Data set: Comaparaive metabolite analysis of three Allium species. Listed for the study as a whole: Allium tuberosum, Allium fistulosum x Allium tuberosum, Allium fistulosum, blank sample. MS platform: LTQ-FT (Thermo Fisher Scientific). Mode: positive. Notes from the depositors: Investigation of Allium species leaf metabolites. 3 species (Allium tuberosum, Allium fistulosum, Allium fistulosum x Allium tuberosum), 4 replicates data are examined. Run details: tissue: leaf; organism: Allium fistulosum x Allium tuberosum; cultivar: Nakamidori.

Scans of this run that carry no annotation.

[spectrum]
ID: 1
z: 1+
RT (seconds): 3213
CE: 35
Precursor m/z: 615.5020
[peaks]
597.493, 100
559.531, 10
541.483, 15
531.510, 8
523.472, 36
505.411, 10
503.441, 8
491.450, 6
337.215, 9
335.300, 7

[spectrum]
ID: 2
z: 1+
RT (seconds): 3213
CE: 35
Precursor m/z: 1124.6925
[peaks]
1106.678, 25
1105.715, 15
1096.683, 4
1095.636, 2
1067.616, 7
1066.611, 100
1065.603, 66
1038.562, 3
995.585, 7
994.606, 5

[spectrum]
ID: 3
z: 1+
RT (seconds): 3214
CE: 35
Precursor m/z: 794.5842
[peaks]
759.336, 9
748.847, 4
615.546, 100
597.577, 14
592.545, 3
430.840, 3
372.929, 3
335.306, 4
283.086, 3
269.214, 3

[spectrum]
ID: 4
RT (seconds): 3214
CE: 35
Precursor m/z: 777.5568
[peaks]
759.485, 63
758.799, 23
741.508, 72
615.593, 100
520.322, 51
519.475, 45
503.923, 36
498.445, 24
497.299, 57
281.083, 61

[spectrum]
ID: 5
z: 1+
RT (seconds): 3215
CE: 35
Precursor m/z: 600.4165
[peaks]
582.480, 21
581.369, 45
508.335, 39
507.367, 100
415.276, 7
391.320, 8
377.164, 10
281.297, 8
221.120, 22
207.140, 7

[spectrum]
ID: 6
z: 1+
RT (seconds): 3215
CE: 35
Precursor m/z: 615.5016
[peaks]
597.506, 100
545.465, 8
541.492, 16
531.361, 8
523.423, 57
505.435, 14
337.362, 7
335.317, 9
261.303, 7
221.213, 8

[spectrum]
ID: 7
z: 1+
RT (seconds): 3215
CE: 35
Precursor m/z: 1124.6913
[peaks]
1107.656, 3
1106.659, 29
1105.663, 8
1096.702, 4
1067.694, 9
1066.685, 100
1065.832, 48
1038.714, 4
995.675, 7
994.561, 3

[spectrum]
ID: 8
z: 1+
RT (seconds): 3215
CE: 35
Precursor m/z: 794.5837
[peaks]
776.466, 6
759.295, 6
744.366, 3
735.358, 3
632.742, 3
615.477, 100
597.573, 9
374.211, 3
335.318, 3
282.084, 3

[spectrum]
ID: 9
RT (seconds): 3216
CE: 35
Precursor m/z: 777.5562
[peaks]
758.984, 50
741.422, 95
615.481, 100
520.394, 66
519.331, 54
498.381, 30
497.232, 48
372.105, 25
371.250, 26
281.048, 61

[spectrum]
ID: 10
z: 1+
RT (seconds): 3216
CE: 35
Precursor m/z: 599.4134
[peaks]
581.358, 23
563.323, 5
507.298, 100
489.387, 5
441.375, 8
415.352, 6
391.232, 5
281.258, 8
221.118, 18
209.127, 5

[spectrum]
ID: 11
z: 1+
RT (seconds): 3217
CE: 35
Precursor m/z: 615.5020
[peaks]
597.578, 100
596.977, 13
559.517, 9
541.579, 23
523.440, 62
517.384, 7
505.532, 15
337.322, 9
335.237, 10
286.322, 11

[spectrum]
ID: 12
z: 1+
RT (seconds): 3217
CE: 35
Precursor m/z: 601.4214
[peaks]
583.414, 18
582.389, 71
564.365, 11
509.321, 18
508.349, 100
507.337, 22
442.380, 6
378.305, 7
222.168, 9
221.154, 12

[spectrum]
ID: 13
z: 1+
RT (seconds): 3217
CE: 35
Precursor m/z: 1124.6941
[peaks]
1106.650, 25
1105.659, 10
1096.722, 4
1067.616, 6
1066.617, 100
1065.631, 45
1038.672, 2
995.663, 7
994.689, 4
864.426, 2

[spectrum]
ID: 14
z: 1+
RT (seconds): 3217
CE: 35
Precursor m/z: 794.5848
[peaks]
777.225, 4
759.462, 8
615.422, 100
597.535, 15
506.862, 4
505.292, 4
499.250, 4
371.270, 5
337.389, 4
333.251, 5

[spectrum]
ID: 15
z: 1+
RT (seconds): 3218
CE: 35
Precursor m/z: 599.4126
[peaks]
581.401, 31
563.435, 6
507.315, 100
489.450, 6
441.360, 7
364.239, 5
281.302, 5
233.140, 5
221.236, 16
209.165, 6

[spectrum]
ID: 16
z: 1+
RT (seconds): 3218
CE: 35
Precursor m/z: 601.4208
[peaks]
583.502, 17
582.409, 75
564.378, 11
509.442, 16
508.337, 100
507.330, 21
442.379, 6
378.397, 7
222.157, 9
221.155, 12

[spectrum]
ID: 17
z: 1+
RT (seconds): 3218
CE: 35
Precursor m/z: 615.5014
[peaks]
597.430, 100
559.487, 7
541.568, 15
531.352, 6
523.405, 59
517.492, 6
505.435, 13
337.363, 7
286.170, 15
221.127, 11

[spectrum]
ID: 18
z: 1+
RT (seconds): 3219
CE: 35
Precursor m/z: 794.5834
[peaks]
759.399, 15
680.568, 3
615.533, 100
597.382, 12
556.301, 3
505.060, 3
341.142, 3
337.367, 8
283.185, 3
281.188, 6

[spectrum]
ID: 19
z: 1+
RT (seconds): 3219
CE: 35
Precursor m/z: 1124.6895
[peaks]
1106.685, 27
1105.665, 5
1096.703, 4
1067.689, 7
1066.656, 100
1065.745, 40
1038.554, 4
995.622, 6
994.554, 4
864.593, 2

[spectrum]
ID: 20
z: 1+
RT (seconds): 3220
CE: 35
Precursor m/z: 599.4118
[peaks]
581.475, 27
563.367, 5
507.294, 100
441.273, 7
391.381, 4
377.154, 6
281.192, 4
237.149, 3
221.133, 14
209.230, 6

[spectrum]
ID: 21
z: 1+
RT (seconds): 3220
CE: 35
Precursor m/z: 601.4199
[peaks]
583.449, 30
582.369, 100
564.317, 16
509.399, 56
508.349, 96
507.540, 32
378.313, 10
222.151, 14
221.114, 16
209.155, 9

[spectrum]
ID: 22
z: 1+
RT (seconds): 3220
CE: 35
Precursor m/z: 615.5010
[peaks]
597.414, 100
541.457, 15
523.314, 79
517.436, 10
505.449, 12
377.203, 9
337.314, 10
335.262, 8
286.223, 22
221.255, 15

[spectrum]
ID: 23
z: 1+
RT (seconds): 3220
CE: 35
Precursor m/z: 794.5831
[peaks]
777.564, 4
776.875, 7
759.315, 4
615.558, 100
597.501, 15
592.558, 4
507.518, 4
448.157, 3
430.990, 4
337.377, 6

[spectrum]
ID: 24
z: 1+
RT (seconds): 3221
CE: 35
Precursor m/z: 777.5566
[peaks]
759.449, 40
741.327, 85
615.392, 87
520.310, 100
519.166, 56
499.531, 44
498.340, 59
497.389, 56
282.005, 21
281.095, 48

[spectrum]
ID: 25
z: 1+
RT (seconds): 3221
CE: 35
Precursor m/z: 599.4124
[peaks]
581.398, 27
563.477, 6
507.279, 100
489.327, 5
441.253, 5
377.326, 4
364.350, 5
281.279, 5
233.173, 4
221.196, 15

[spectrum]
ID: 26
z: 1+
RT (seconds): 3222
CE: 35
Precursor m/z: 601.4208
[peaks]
583.530, 27
582.355, 82
564.373, 13
509.353, 51
508.311, 100
507.264, 18
392.325, 8
365.312, 8
222.134, 9
221.200, 13

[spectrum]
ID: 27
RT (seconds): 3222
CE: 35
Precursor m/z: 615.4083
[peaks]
597.451, 95
579.446, 9
541.508, 13
523.313, 100
505.469, 12
491.373, 8
459.265, 8
377.330, 8
286.222, 19
221.204, 10

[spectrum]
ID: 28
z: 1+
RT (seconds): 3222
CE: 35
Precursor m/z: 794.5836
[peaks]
759.143, 14
681.126, 4
615.464, 100
597.467, 18
522.897, 4
498.681, 5
491.383, 4
357.315, 5
337.366, 5
335.300, 4

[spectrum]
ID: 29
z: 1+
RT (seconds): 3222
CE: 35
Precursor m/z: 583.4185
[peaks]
565.505, 100
564.670, 10
547.362, 16
509.397, 11
491.417, 45
403.457, 10
375.321, 23
283.283, 11
247.128, 11
221.218, 21

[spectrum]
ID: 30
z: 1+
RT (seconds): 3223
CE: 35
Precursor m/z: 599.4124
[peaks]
581.380, 30
563.521, 6
507.333, 100
489.435, 6
441.374, 7
281.182, 5
233.221, 5
221.096, 14
209.238, 6
207.128, 5

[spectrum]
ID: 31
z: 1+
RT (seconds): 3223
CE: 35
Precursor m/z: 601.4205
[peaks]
583.503, 22
582.403, 82
564.380, 13
509.406, 40
508.366, 100
507.551, 34
442.299, 9
392.417, 8
222.204, 13
221.125, 14

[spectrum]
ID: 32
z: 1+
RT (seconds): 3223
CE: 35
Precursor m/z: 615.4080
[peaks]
597.406, 96
579.379, 9
541.435, 19
523.315, 100
505.382, 14
503.302, 9
377.332, 12
337.362, 8
286.190, 25
221.172, 13

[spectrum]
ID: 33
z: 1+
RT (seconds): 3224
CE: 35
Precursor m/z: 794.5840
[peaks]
776.909, 4
766.658, 5
759.427, 15
615.488, 100
597.576, 10
505.857, 3
411.251, 3
372.776, 4
337.252, 6
335.325, 11

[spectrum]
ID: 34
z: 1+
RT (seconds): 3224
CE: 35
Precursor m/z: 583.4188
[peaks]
565.293, 100
547.452, 13
491.403, 30
490.748, 10
403.308, 9
375.352, 20
247.217, 7
235.209, 6
221.109, 21
207.246, 8

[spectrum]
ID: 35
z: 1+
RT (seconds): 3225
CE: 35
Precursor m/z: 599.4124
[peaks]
581.362, 26
563.456, 6
507.312, 100
441.348, 8
415.275, 4
391.343, 5
281.257, 4
221.224, 16
209.218, 5
203.161, 4

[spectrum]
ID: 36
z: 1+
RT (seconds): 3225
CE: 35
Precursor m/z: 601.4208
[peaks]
583.412, 25
582.395, 87
564.363, 12
509.408, 51
508.395, 100
507.549, 29
378.283, 8
377.357, 9
222.212, 12
221.120, 19

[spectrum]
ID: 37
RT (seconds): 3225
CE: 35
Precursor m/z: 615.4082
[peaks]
597.470, 79
579.492, 7
541.474, 11
523.449, 100
505.415, 13
491.424, 7
459.347, 8
389.243, 8
286.235, 17
221.181, 13

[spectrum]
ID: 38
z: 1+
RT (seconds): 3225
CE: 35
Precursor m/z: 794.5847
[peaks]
776.608, 5
759.196, 7
741.712, 3
615.540, 100
597.500, 10
500.349, 3
337.247, 3
335.345, 3
284.324, 4
283.213, 9

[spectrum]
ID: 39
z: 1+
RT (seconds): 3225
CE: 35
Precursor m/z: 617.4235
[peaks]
599.472, 44
598.421, 100
580.480, 13
542.579, 13
525.307, 19
524.370, 82
523.323, 19
506.350, 11
286.294, 15
221.113, 20

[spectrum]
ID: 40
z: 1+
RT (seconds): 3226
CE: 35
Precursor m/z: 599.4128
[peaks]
581.347, 29
563.428, 5
507.306, 100
489.444, 5
441.319, 7
415.359, 5
377.287, 4
364.373, 5
281.260, 8
221.188, 18

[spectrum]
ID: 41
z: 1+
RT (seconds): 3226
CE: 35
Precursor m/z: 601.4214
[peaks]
583.507, 28
582.344, 82
564.391, 18
509.416, 41
508.348, 100
507.432, 24
442.334, 11
420.275, 7
222.169, 12
221.103, 16

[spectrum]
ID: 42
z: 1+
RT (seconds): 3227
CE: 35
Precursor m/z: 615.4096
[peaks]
597.549, 100
579.399, 10
541.474, 20
523.323, 92
505.438, 18
407.423, 7
375.377, 8
337.406, 9
286.258, 19
221.205, 9

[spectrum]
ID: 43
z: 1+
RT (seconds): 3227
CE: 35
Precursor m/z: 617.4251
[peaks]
599.479, 43
598.385, 100
580.411, 12
525.446, 20
524.388, 60
523.684, 19
506.359, 12
287.221, 11
286.323, 16
221.230, 16

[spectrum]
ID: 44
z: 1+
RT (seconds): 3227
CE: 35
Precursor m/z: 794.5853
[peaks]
777.110, 5
759.379, 13
615.571, 100
614.967, 6
597.454, 17
505.300, 4
497.423, 5
357.157, 5
283.297, 7
280.954, 6

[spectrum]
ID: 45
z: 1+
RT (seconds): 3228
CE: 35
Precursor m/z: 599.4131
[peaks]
581.384, 32
563.385, 7
507.369, 100
441.416, 6
391.248, 7
377.294, 5
299.198, 5
281.262, 6
233.060, 6
221.247, 18

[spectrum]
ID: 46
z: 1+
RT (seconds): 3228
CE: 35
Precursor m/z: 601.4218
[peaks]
583.516, 19
582.385, 79
564.401, 15
509.377, 43
508.339, 100
507.286, 22
442.410, 9
392.295, 11
222.067, 10
221.165, 20

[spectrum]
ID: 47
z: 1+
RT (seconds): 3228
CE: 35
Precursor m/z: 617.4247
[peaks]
599.401, 45
598.400, 100
580.490, 10
542.563, 14
525.426, 17
524.323, 66
523.221, 9
287.217, 14
286.177, 15
221.127, 11

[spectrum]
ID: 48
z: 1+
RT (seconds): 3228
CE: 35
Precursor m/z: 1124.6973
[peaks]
1107.725, 2
1106.714, 24
1105.850, 9
1096.828, 3
1067.597, 7
1066.645, 100
1065.735, 38
1038.651, 4
995.619, 9
994.546, 3

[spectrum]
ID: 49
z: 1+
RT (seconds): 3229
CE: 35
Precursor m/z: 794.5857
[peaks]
776.647, 3
775.636, 3
759.287, 9
615.466, 100
597.463, 19
497.403, 3
447.982, 3
337.349, 3
335.290, 3
283.074, 3

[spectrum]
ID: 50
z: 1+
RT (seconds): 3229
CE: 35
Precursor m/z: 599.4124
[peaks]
581.401, 32
507.297, 100
441.288, 7
391.276, 11
377.238, 7
299.201, 7
281.149, 6
247.070, 6
221.191, 22
209.173, 6

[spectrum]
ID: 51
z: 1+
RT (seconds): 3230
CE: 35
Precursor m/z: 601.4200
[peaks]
583.393, 17
582.485, 77
564.362, 15
509.419, 19
508.394, 100
507.505, 27
392.285, 8
378.319, 9
222.195, 10
221.127, 19

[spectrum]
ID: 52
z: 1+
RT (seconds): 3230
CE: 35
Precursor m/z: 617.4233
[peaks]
599.396, 48
598.379, 100
580.422, 10
542.547, 17
525.385, 14
524.347, 63
523.484, 16
506.453, 15
286.191, 10
221.187, 13

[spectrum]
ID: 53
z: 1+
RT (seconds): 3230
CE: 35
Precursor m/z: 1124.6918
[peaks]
1106.650, 25
1105.702, 14
1096.648, 3
1067.659, 9
1066.623, 100
1065.581, 60
1038.634, 4
995.630, 8
994.564, 6
863.504, 3

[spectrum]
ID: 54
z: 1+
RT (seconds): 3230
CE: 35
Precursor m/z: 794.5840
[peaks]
759.380, 5
758.534, 5
615.453, 100
597.596, 15
505.400, 5
497.186, 5
446.901, 6
357.069, 6
335.390, 4
283.019, 11

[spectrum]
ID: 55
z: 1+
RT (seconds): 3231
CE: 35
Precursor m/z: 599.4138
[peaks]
581.366, 39
563.410, 8
507.308, 100
441.367, 9
391.224, 9
377.345, 7
299.273, 9
281.176, 7
233.228, 8
221.158, 33

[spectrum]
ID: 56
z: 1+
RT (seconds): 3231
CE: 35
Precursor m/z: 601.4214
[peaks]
583.457, 18
582.366, 86
564.363, 13
509.340, 15
508.312, 100
507.191, 23
392.297, 10
365.307, 8
222.173, 12
221.020, 20

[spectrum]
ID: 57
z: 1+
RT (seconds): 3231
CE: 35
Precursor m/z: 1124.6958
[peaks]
1106.646, 29
1105.616, 17
1096.547, 3
1067.680, 8
1066.673, 100
1065.663, 78
1038.696, 2
1037.850, 4
995.640, 7
994.663, 6

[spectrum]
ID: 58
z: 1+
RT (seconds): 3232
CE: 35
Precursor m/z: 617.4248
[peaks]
599.449, 36
598.464, 100
542.453, 18
525.460, 19
524.405, 53
523.681, 20
506.376, 12
287.154, 7
286.210, 8
221.176, 12

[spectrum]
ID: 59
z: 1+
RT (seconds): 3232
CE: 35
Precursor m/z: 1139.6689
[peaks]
1122.767, 4
1121.578, 39
1111.537, 3
1082.593, 8
1081.603, 100
1053.645, 3
1010.554, 4

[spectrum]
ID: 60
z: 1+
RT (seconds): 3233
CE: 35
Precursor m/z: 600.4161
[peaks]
582.457, 35
581.404, 79
563.346, 13
508.393, 37
507.308, 100
419.314, 13
391.283, 13
365.296, 10
299.226, 12
221.045, 41
